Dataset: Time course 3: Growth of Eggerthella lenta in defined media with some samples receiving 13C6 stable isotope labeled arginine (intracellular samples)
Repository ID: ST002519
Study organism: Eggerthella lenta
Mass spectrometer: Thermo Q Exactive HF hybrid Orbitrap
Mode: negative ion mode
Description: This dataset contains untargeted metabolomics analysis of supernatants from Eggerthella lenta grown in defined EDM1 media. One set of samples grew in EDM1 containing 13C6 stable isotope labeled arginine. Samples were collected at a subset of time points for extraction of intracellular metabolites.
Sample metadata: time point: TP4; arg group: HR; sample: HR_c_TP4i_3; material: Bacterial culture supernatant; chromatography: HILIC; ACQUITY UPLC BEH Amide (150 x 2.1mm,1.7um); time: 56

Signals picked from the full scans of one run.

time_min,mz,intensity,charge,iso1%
5.87,111.0201,1.4e5,-,-
5.88,189.8089,1.9e4,-,-
5.88,230.8823,1.4e4,-,-
5.93,387.8428,2.0e4,-,-
5.94,116.0718,1.2e5,-,-
5.94,190.9762,1.6e4,-,-
5.95,116.9286,1.7e5,-,-
5.95,130.0510,1.4e5,-,-
5.95,61.9971,5.1e4,-,-
5.95,197.9633,4.6e4,-,-
5.95,212.0635,1.3e4,-,-
5.97,264.9476,2.6e4,-,-
5.97,162.8785,1.8e4,-,-
5.97,283.0829,1.4e4,-,-
5.98,112.9646,1.6e4,-,-
6.00,116.9286,1.6e5,-,-
6.02,130.0510,1.4e5,-,-
6.02,240.9111,7.0e4,-,-
6.02,91.0074,2.2e4,-,-
6.02,146.9710,2.0e4,-,-
6.06,91.0203,5.4e4,-,-
6.06,187.9105,3.0e4,-,-
6.06,91.0002,1.9e4,-,-
6.06,134.8942,1.6e4,-,-
6.07,160.8043,1.8e4,-,-
6.07,112.9895,1.6e4,-,-
6.08,90.9869,3.6e4,-,-
6.08,364.8728,2.0e4,-,-
6.08,358.8469,1.5e4,-,-
6.09,140.9862,7.7e4,-,-
6.11,61.9902,1.4e4,-,-
6.13,130.0510,1.4e5,-,-
6.14,170.9970,8.9e4,-,-
6.14,145.8623,2.6e4,-,-
6.14,187.8165,2.3e4,-,-
6.14,189.8667,1.8e4,-,-
6.17,212.1340,1.8e4,-,-
6.17,162.8031,1.5e4,-,-
6.18,89.0245,1.3e5,-,-
6.18,165.0226,9.9e4,-,-
6.18,200.0235,1.7e4,-,-
6.18,134.8943,1.3e4,-,-
6.19,124.9841,1.2e5,-,-
6.19,184.0326,5.1e4,-,-
6.21,157.0135,3.4e4,-,-
6.21,175.9814,2.3e4,-,-
6.21,235.9539,1.3e4,-,-
6.22,90.9879,5.3e4,-,-
6.23,61.9793,5.2e4,-,-
6.26,116.9286,1.6e5,-,-
6.26,131.0543,2.0e4,-,-
6.26,119.0170,1.9e4,-,-
6.26,128.0615,1.5e4,-,-
6.27,118.0510,1.8e5,-,-
6.27,408.8237,5.2e4,-,-
6.27,148.0439,4.7e4,-,-
6.27,187.8507,1.8e4,-,-
6.27,146.9331,1.6e4,-,-
6.28,68.9958,1.1e5,-,-
6.28,121.9441,2.6e4,-,-
6.28,104.9539,1.9e4,-,-
6.28,160.8504,1.6e4,-,-
6.30,386.8417,1.3e5,-,-
6.30,340.8361,5.2e4,-,-
6.30,174.9563,2.5e4,-,-
6.30,189.8542,2.1e4,-,-
6.30,85.0044,1.3e4,-,-
6.31,130.0510,1.5e5,-,-
6.31,116.0718,1.2e5,-,-
6.31,170.8842,3.4e4,-,-
6.31,398.7949,3.0e4,-,-
6.31,168.9811,2.0e4,-,-
6.31,213.8840,1.9e4,-,-
6.31,190.8810,1.4e4,-,-
6.31,214.8234,1.2e4,-,-
6.32,385.8741,2.8e4,-,-
6.33,116.9286,1.7e5,-,-
6.33,341.8363,1.8e4,-,-
6.33,218.9637,1.3e4,-,-
6.34,118.0511,1.9e5,-,-
6.34,168.8871,8.9e4,-,-
6.34,194.9059,1.4e4,-,-
6.34,248.9607,1.3e4,-,-
6.38,122.8941,3.5e4,-,-
6.39,129.9758,8.7e4,-,-
6.39,180.9732,1.8e4,-,-
6.39,208.9349,1.8e4,-,-
6.39,162.8462,1.5e4,-,-
6.42,187.8709,2.2e4,-,-
6.42,160.8502,1.7e4,-,-
6.44,187.8574,5.5e4,-,-
6.44,248.8873,3.7e4,-,-
6.44,472.8344,2.2e4,-,-
6.44,160.8344,1.9e4,-,-
6.46,126.8811,1.5e5,-,-
6.46,136.9099,1.1e5,-,-
6.46,258.9161,1.0e5,-,-
6.46,173.0044,3.1e4,-,-
6.46,378.8106,2.4e4,-,-
6.46,394.8914,1.8e4,-,-
6.46,91.0004,1.7e4,-,-
6.46,190.9248,1.6e4,-,-
6.46,189.8483,1.5e4,-,-
6.46,462.8057,1.5e4,-,-
6.47,92.9201,2.7e4,-,-
6.47,316.8749,2.0e4,-,-
6.47,117.0432,1.5e4,-,-
6.48,187.9099,4.5e4,-,-
6.48,189.9076,2.8e4,-,-
6.48,264.8822,1.4e4,-,-
6.49,102.9569,5.2e4,-,-
6.49,327.8595,3.1e4,-,-
6.49,330.0472,1.8e4,-,-
6.49,318.8721,1.5e4,-,-
6.49,377.8138,1.4e4,-,-
6.49,240.8711,1.4e4,-,-
6.49,332.8052,1.3e4,-,-
6.51,326.9037,4.6e4,-,-
6.51,172.9581,2.6e4,-,-
6.51,331.9329,2.5e4,-,-
6.51,130.8752,1.9e4,-,-
6.51,272.8832,1.7e4,-,-
6.51,112.9646,1.6e4,-,-
6.51,132.8409,1.5e4,-,-
6.51,116.9972,1.4e4,-,-
6.52,100.9050,1.3e4,-,-
6.53,138.8602,5.5e4,-,-
6.53,91.0193,5.3e4,-,-
6.53,113.0082,1.8e4,-,-
6.54,335.8915,8.9e4,1,18
6.54,325.8626,7.6e4,-,-
6.54,243.8995,5.1e4,-,-
6.54,339.8387,4.4e4,-,-
6.54,330.8074,3.5e4,-,-
6.54,122.9756,2.4e4,-,-
6.54,273.8915,2.2e4,-,-
6.54,142.9818,1.9e4,-,-
6.54,164.9571,1.8e4,-,-
6.54,289.8858,1.8e4,-,-
6.54,223.9088,1.5e4,-,-
6.54,175.0014,1.5e4,-,-
6.55,128.8782,1.1e5,-,-
6.55,182.8967,8.2e4,-,-
6.55,376.8129,6.4e4,-,-
6.55,145.8623,3.9e4,-,-
6.55,177.9031,2.0e4,-,-
6.57,119.9470,8.5e4,-,-
6.57,357.8808,4.8e4,-,-
6.57,275.8801,4.4e4,-,-
6.57,164.7966,3.7e4,-,-
6.57,169.8342,2.9e4,-,-
6.57,316.8015,2.8e4,-,-
6.57,359.8780,2.5e4,-,-
6.57,156.0305,1.5e4,-,-
6.58,221.9030,9.1e4,-,-
6.58,154.9283,5.9e4,-,-
6.58,133.0668,3.7e4,-,-
6.58,156.9253,2.4e4,-,-
6.59,255.7509,1.0e5,-,-
6.59,159.8452,1.0e5,-,-
6.59,257.7468,9.9e4,-,-
6.59,96.9222,8.8e4,-,-
6.59,108.9020,4.3e4,-,-
6.59,177.8451,3.2e4,-,-
6.62,72.9432,6.7e4,-,-
6.62,140.9759,6.5e4,-,-
6.62,287.8113,6.0e4,-,-
6.62,134.9434,5.7e4,-,-
6.62,184.8767,5.6e4,-,-
6.62,319.8278,4.6e4,-,-
6.62,223.9002,4.2e4,-,-
6.62,165.0558,3.5e4,-,-
6.62,123.8779,3.1e4,-,-
6.62,164.8742,3.1e4,-,-
6.63,285.8145,1.9e5,-,-
6.63,283.8174,1.9e5,-,-
6.63,202.8026,1.7e5,-,-
6.63,63.9560,1.5e5,-,-
6.63,234.8511,1.5e5,-,-
6.63,64.4553,1.5e5,-,-
6.63,301.8633,1.4e5,-,-
6.63,220.8533,1.3e5,-,-
6.63,177.8369,1.1e5,-,-
6.63,63.9571,1.0e5,-,-
6.63,64.4564,1.0e5,-,-
6.63,70.9461,8.4e4,-,-
6.63,82.9720,8.3e4,-,-
6.63,222.8505,7.6e4,-,-
6.63,199.8223,7.5e4,-,-
6.63,197.0267,6.7e4,-,-
6.63,217.8503,5.7e4,-,-
6.63,196.5854,5.3e4,-,-
6.63,220.8456,5.0e4,-,-
6.63,254.8268,4.7e4,-,-
6.63,78.9591,4.6e4,-,-
6.63,191.8167,4.2e4,-,-
6.63,265.8867,3.9e4,-,-
6.63,228.0701,2.9e4,-,-
6.64,170.8482,1.4e5,-,-
6.64,132.9464,1.1e5,-,-
